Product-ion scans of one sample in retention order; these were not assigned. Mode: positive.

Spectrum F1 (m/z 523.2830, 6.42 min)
strong (>30%): 521.356 378.962 523.281 171.066
medium (5-30%): 214.983 262.848 438.438 479.341 486.246 480.161 162.949 259.121 475.032 521.317 176.063 377.194 419.163 388.413

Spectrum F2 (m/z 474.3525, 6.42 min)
strong (>30%): 474.348 317.892 56.086 436.273 411.206 289.076 349.163 320.958 176.110 226.147 244.904 193.978 200.054 220.062 199.011 442.201 270.273 313.288

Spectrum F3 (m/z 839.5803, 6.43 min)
strong (>30%): 839.580 537.397 538.407 325.280
medium (5-30%): 518.854 255.930 388.095 217.982 551.430 265.150 558.773 132.990 460.167 155.054 185.886 376.977 387.139 440.783

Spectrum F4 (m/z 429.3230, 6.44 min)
strong (>30%): 202.112 165.067 228.124 223.077 313.242 226.117 297.172 336.857 173.096 325.129 187.107 210.163 216.114 338.217 162.931 412.344 229.087 134.096

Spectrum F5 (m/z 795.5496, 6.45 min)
strong (>30%): 795.542
medium (5-30%): 429.832 340.318 133.079 604.748 249.995 718.357 284.079 458.755 252.086 600.366 291.235 469.349 609.609 283.127 508.137 537.414 572.352

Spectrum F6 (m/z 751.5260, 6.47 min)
strong (>30%): 751.518
medium (5-30%): 537.405 175.947 364.895 587.044 436.917 489.948 300.841 336.911 246.176 390.296 243.150 345.226 540.509 219.029 644.715 101.949 128.958

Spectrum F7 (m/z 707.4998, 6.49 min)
strong (>30%): 525.300 489.156 347.155 582.117 273.113 403.169 428.925 442.112 234.974 705.627 184.175 504.054 588.279 437.171 475.991 632.939 251.192 419.199

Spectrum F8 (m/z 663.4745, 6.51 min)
strong (>30%): 481.266 188.061 595.728 482.252 463.427 318.066 220.987 552.314 243.955 313.204 505.351 389.178 279.067 526.791 356.098 206.189 319.743 661.521

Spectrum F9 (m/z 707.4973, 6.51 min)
strong (>30%): 707.489
medium (5-30%): 144.956 505.799 465.172 514.868 308.023 195.105 408.752 641.153 377.179 401.154 304.071 571.344 705.391 402.227 436.228 460.129 667.412

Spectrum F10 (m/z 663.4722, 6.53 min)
strong (>30%): 663.462
medium (5-30%): 489.178 143.000 325.197 341.126 376.282 414.072 482.250 68.011 526.571 521.577 526.036 658.591
weak (<5%): 275.031 137.130 621.420 385.155 488.483

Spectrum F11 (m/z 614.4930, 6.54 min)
strong (>30%): 133.089 177.114 368.346 205.104 102.098 208.945 226.084 240.958 293.206 409.174
medium (5-30%): 234.983 541.088 307.007 414.980 421.219 523.943 216.983 527.124

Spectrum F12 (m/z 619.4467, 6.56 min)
strong (>30%): 240.950 537.388 242.957 577.324 305.001 385.167 403.177 520.182 179.010 252.126 347.793 467.174 186.946 298.164 222.937 144.958 213.027 216.091

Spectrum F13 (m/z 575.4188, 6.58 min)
strong (>30%): 393.209 205.130 469.017 393.222 363.884 366.962 341.196 409.134 573.824 198.909 343.335 548.181 300.972 388.793 573.390 390.128 400.213 411.145

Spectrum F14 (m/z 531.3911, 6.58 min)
strong (>30%): 531.385
medium (5-30%): 385.167
weak (<5%): 527.891 349.178 350.185 142.967 513.772 420.426 446.093 105.000 256.822 143.012 374.080 109.104 389.217 262.061 393.876 405.490

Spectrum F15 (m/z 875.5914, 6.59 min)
strong (>30%): 537.394 361.172
medium (5-30%): 538.390 133.067 189.126 537.209 680.405 539.385 345.329 71.901 309.187 303.262 468.970 325.789 332.883 360.282 592.274 469.293

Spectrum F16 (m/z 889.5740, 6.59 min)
strong (>30%): 537.392 538.397
medium (5-30%): 376.323 539.380 537.981 455.121 479.327 413.882 555.273 135.004 503.745 338.342 540.409 499.591 593.155 309.124 470.138 608.081

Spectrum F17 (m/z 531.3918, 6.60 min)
strong (>30%): 531.384
medium (5-30%): 216.985 143.015
weak (<5%): 104.996 407.212 184.954 349.177 403.201 144.959 145.102 443.121 407.083 216.132 115.069 400.130 428.900 506.349 144.011

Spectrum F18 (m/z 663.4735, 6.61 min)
strong (>30%): 111.072 619.199 327.185 620.785 384.137 440.231 217.049 256.093 309.211 495.242 642.403 213.887 252.054 294.068 329.092 536.146 335.146 532.709

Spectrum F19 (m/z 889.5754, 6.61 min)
strong (>30%): 537.394 376.314
medium (5-30%): 538.393 376.248 226.971 373.161 458.073 285.809 719.596 539.392 309.211 433.861 537.192 232.974 486.171 158.962 361.197 373.126

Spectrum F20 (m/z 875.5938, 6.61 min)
strong (>30%): 537.396 361.173 538.400
medium (5-30%): 362.179 367.195 548.069 185.168 311.747 362.257 517.290 613.995 364.188 196.104 456.264 332.150 299.197 499.555 570.259

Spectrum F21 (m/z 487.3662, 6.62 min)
strong (>30%): 461.145 375.818 248.223 305.153 316.261 120.076 305.196 119.096 311.142 185.116 453.365 443.339 485.215 111.076 185.054 308.169 346.377 484.680

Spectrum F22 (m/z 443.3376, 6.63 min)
strong (>30%): 443.332
medium (5-30%): 331.066 119.086 346.377 438.199 261.123 329.244 272.150 341.247 128.970 248.257 361.390 416.193 212.844 349.976 357.161 375.059 383.883

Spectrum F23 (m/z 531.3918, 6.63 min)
strong (>30%): 143.015 385.184 105.003 214.948 157.999 216.849 395.243 56.992 235.179 304.911 129.982 309.214 345.100 438.108 216.987 529.301 317.111 163.142

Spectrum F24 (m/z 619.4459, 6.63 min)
strong (>30%): 619.437
medium (5-30%): 537.375 242.951 99.080 216.996 537.403 451.697 546.067 539.409 285.194 579.324 240.960 291.273 222.950 406.277 437.770 556.112 117.091

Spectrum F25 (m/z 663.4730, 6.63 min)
strong (>30%): 270.976 158.921 149.068 161.013 383.131 243.060 411.149 281.118 315.048 405.238 572.342 419.806 590.028 285.130 520.881 657.702 160.118 310.192

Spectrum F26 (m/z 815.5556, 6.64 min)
strong (>30%): 537.388 539.411 538.403
medium (5-30%): 244.891 335.208 289.154 389.892 531.836 288.917 331.106 664.734 249.045 516.688 220.930 379.237 493.872 764.405 813.546

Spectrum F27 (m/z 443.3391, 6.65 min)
strong (>30%): 443.333
medium (5-30%): 261.132 217.007
weak (<5%): 180.978 423.202 331.305 201.048 204.222 371.993 175.014 196.109 216.983 317.203 418.030 158.929 180.039 367.183 404.781

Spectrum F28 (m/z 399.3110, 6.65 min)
strong (>30%): 139.111 246.117 173.136 196.109 135.119 231.079 242.152 181.087 209.019 340.079 133.114 335.321 356.297 359.237 312.675 389.664 188.164 360.169

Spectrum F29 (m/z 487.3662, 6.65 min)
strong (>30%): 487.360
medium (5-30%): 136.932 402.282 210.221 280.101 349.291 467.269 244.129 353.140 485.119 220.901 308.221 468.457 192.892 333.792 264.978 116.850 379.667

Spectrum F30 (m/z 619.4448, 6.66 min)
strong (>30%): 619.442
medium (5-30%): 240.957 578.327 537.392 242.960 162.941 248.016 332.186 577.325 113.086 579.373 414.108 579.325 500.748 246.092 422.936 538.386 212.969

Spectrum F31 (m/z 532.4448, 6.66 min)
strong (>30%): 210.149 242.918 174.088 273.179 530.391 216.978 226.950 115.019 323.111 356.342 105.009 385.170 509.349 245.072 369.670 275.170 387.992 135.970

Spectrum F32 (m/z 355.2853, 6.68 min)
strong (>30%): 355.282
medium (5-30%): 340.322 228.145 186.082 79.878 313.204 123.116 191.995 110.969 176.103 251.985 244.132 257.828 109.098 150.095 255.886 314.900

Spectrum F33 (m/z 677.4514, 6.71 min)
strong (>30%): 631.444 675.546 225.881 537.408 538.384 421.665 309.219 297.156 669.774 245.166 285.820 538.396 546.380 117.090 559.376 600.007 489.306 619.300

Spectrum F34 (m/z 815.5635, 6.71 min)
strong (>30%): 537.388
medium (5-30%): 538.401 499.432 389.116 433.754 216.987 245.023 602.383 539.397 812.543 443.957 577.321 185.111 501.859 536.760 537.198 581.676 690.108

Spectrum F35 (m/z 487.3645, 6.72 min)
strong (>30%): 487.358
medium (5-30%): 234.271 304.186 359.827 322.233 167.050 155.141 333.139 394.114 412.370 305.138 191.921 301.889 485.300 129.840 483.478 485.370 372.132

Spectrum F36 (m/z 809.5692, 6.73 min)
strong (>30%): 538.407 537.399 534.885 134.085 490.814 277.139 292.107 195.968 681.659 617.375 218.986 293.169 492.177 390.892 397.190 477.218 81.908 376.770

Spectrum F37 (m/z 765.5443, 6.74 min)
strong (>30%): 765.534
medium (5-30%): 537.373 763.608 399.183 535.874 368.355 540.399 250.175 288.927 538.397 128.952 549.482 539.391 321.864 378.769 537.430 683.488 529.952

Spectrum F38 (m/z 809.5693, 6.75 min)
strong (>30%): 537.399 245.013 457.260 332.219 226.945 439.276 307.105 346.941 253.009 541.403 283.138 538.392 252.880 539.446 606.792 378.343 383.100 371.007

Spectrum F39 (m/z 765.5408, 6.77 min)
strong (>30%): 765.533
medium (5-30%): 250.180 537.393 259.105 147.046 201.015 249.146 387.761 582.179 329.114 676.413 283.271 244.130 335.146 462.073 569.336 618.036 316.116

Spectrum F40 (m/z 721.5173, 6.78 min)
strong (>30%): 537.377 62.915 403.161 371.214 497.289 655.280 493.174 539.427 322.025 385.186 588.376 620.418 685.402 378.300 469.349 662.601 366.199 422.715

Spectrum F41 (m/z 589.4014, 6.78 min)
strong (>30%): 313.968 526.310 192.177 243.184 332.193 335.204 533.228 542.315 274.183 327.278 309.201 185.881 399.143 398.972 296.209 220.948 516.064 546.369

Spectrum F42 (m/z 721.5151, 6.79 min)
strong (>30%): 721.506
medium (5-30%): 503.058 718.405 248.854 603.393 525.278 251.050 338.792 652.989 719.606 710.346 356.293 332.125 374.100 590.734
weak (<5%): 633.460 275.946 325.807

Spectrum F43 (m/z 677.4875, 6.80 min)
strong (>30%): 677.477
medium (5-30%): 537.413
weak (<5%): 119.049 422.032 623.123 402.167 365.184 589.378 367.157 538.397 666.732 404.153 675.358 367.756 451.266 577.281 221.997 208.200

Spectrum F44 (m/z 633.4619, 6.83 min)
strong (>30%): 633.453
medium (5-30%): 301.145 184.894 515.219 101.035 616.449 157.895 231.864
weak (<5%): 199.089 249.963 630.548 450.264 392.238 161.109 234.950 282.181 485.378 503.773

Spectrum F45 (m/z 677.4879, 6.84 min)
strong (>30%): 537.394 403.162 341.230 443.256 356.899 659.042 634.413 147.080 549.399 599.758 202.987 244.042 379.653 662.208 539.424 605.224 219.180 634.238

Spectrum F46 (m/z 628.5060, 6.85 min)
strong (>30%): 133.087 189.941 386.184 626.400 52.055 382.789 377.221 432.081 177.110 200.863 223.045 584.343 209.152 241.113 371.403 618.596 222.151 370.123

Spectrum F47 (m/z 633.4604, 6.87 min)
strong (>30%): 633.452
medium (5-30%): 163.142 233.005 107.867 333.185 333.105 158.959 308.750 423.243 437.217 404.137 257.122 198.974 483.328 180.940 487.428 455.317 245.010

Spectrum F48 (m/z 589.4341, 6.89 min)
strong (>30%): 404.885 492.511 361.046 440.832 243.992 48.984 383.774 466.009 144.958 393.205 582.016 518.966 573.500 237.115 523.046 529.685 300.044 329.836

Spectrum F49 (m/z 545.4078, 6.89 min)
strong (>30%): 349.176 434.192 543.183 135.001 329.110 341.181 486.496 265.108 394.140 440.118 314.861 478.021 543.484 261.050 115.022 132.096 194.971 322.696

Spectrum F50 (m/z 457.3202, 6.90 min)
strong (>30%): 457.315 455.318
medium (5-30%): 129.991 370.225 452.984 178.951 374.774 375.876 318.129 124.087 214.945 170.974 259.845 399.282 421.153 102.092 294.895 184.892

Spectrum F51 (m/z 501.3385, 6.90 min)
strong (>30%): 459.676 144.137 285.228 107.962 299.117 319.295 342.222 464.785 125.136 257.068 327.862 282.869 375.263 445.454 277.168 158.967 159.147 214.770

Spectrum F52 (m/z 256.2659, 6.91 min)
strong (>30%): 256.263 102.090 171.104
medium (5-30%): 114.094 116.115 224.140 79.945 200.214 174.133 88.066 127.952 209.875 52.926 185.100 130.127 204.877 149.109 216.911

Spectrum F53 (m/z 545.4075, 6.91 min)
strong (>30%): 545.399
medium (5-30%): 349.174 135.124 162.936 200.096 225.136 178.932 198.060
weak (<5%): 473.515 119.084 497.924 345.752 393.181 519.393 173.087 434.284 141.119 512.161

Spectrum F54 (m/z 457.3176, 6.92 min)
strong (>30%): 457.315
medium (5-30%): 248.001 229.816 350.852 359.739 161.137 184.892 254.890 407.216 185.122 231.158 283.215 354.009 451.862 367.184 336.141 415.211 442.259

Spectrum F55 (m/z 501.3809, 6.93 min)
strong (>30%): 501.374
medium (5-30%): 184.886 132.158 107.085 450.171 494.090 366.196 77.949 123.047 314.268 369.059 310.188
weak (<5%): 282.180 284.885 305.156 396.119 467.329 164.012

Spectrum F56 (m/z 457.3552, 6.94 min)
strong (>30%): 280.981 437.825 149.058 175.059 122.109 204.953 129.993 313.202 228.103 399.783 328.032 455.733 149.134 159.055 121.101 334.203 353.795 396.337

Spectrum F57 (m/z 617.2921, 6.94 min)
strong (>30%): 395.123 396.131 368.093 242.958 240.957 478.087 427.224
medium (5-30%): 184.102 309.330 397.128 402.171 331.182 217.080 218.976 461.141 613.926 194.880 276.926

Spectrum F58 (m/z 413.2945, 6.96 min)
strong (>30%): 224.134 157.001 265.248 327.178 341.270 151.107 240.829 111.047 395.652 390.054 216.085 287.194 279.216 371.222 211.817 139.079 159.112 357.282

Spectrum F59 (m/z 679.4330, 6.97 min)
strong (>30%): 537.397 541.441 677.379 538.406 501.707 677.452 595.141 642.424 457.273 677.569 351.243 354.717 297.173 341.134 349.158 610.362 157.103 322.300

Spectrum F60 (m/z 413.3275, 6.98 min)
strong (>30%): 413.322
medium (5-30%): 136.072 212.925 410.381 157.088 201.148 385.383 302.276 371.249 133.100 183.043 281.179 388.244 247.127 166.079 212.998 232.182 280.188

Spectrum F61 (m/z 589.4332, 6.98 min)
strong (>30%): 589.425
medium (5-30%): 443.189 586.389 234.962 478.932 235.014 587.420 107.966 145.904 184.889 309.198 358.740 290.164 299.280 311.220 518.210 548.224 372.781

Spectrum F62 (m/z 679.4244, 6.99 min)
strong (>30%): 679.426 677.397 537.402 677.464
medium (5-30%): 439.205 184.886 448.273 261.169 275.071 655.959 392.779 677.534 538.458 364.086 381.248 487.129 590.348 339.324

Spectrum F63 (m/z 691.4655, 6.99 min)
strong (>30%): 691.468 567.212
medium (5-30%): 176.106 409.118 571.506 316.092 409.199 518.088 605.905 329.751 398.051 508.376 142.152 282.877 571.263 311.185 416.275 523.088

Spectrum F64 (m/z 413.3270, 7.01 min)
strong (>30%): 413.322
medium (5-30%): 350.382 349.693 259.153 181.101 226.986 109.858 179.177 230.992 248.898 257.918 135.117 120.085 190.166 331.164 200.924 217.151 248.151

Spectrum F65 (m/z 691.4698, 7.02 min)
strong (>30%): 691.469 176.108 201.102 474.325 559.276 241.224 689.506 554.265 397.161 151.143 452.675 336.273 470.285 419.171 301.100 334.884 369.292 184.903

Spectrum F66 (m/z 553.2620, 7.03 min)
strong (>30%): 553.255
medium (5-30%): 115.964 119.081 435.774 285.103 177.161 551.363 381.170 418.787 419.186 499.239 207.027 385.183 419.868 467.811 120.087 289.167 296.356

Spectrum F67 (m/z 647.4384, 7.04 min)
strong (>30%): 647.437 538.397
medium (5-30%): 326.857 408.104 645.509 537.380 277.214 284.794 645.403 368.202 117.094 183.059 437.758 553.206 643.872 350.773 644.963 427.755

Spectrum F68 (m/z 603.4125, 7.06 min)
strong (>30%): 603.405
medium (5-30%): 413.299 437.287 119.086 117.087 601.874 176.100 376.366 212.028 348.220 292.082 352.841 599.883 282.120 202.969 538.378 601.460 256.892

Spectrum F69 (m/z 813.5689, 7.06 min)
strong (>30%): 538.390 537.395 184.883 265.967 438.270 117.089 757.284 297.251 625.639 405.125 539.403 811.004 133.986 156.943 202.935 369.196 737.441 282.866

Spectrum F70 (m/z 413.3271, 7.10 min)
strong (>30%): 413.325 175.002 143.007 333.290 312.366
medium (5-30%): 104.997 190.149 165.100 196.110 317.076 229.018 192.111 397.126 395.240 396.337 176.000 283.061 132.974

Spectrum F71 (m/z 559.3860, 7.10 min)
strong (>30%): 559.380
medium (5-30%): 170.096 334.818 259.926 218.929 117.083 124.049 337.281 151.070 491.496 389.237 96.090 317.101 514.416 266.166 280.231 382.687 175.035

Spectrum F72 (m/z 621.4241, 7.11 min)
strong (>30%): 621.417 619.396 579.332 537.399 260.163 589.739 240.943 618.546 340.347 619.443 371.184 411.141 332.993 242.958 524.311 580.337 596.841 240.980

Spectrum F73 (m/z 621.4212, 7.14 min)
strong (>30%): 621.419 577.329 240.961 537.385 467.411 166.120 251.259 322.214 332.107 399.792 338.789 409.154 411.146 619.383 122.098 579.361 242.951 285.934

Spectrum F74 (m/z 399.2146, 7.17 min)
strong (>30%): 399.210 313.239 397.241 152.077
medium (5-30%): 331.299 186.126 190.237 156.136 276.152 177.161 204.920 215.174 100.077 139.072 277.085 115.970 133.075 134.861

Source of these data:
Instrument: maXis
Preparation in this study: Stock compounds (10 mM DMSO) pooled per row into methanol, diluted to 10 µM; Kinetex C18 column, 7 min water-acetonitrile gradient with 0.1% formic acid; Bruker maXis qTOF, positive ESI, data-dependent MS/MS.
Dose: 10 µM
Extract: methanol
Run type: standard
Title: NIH Pharmacologically Active Library
Accession: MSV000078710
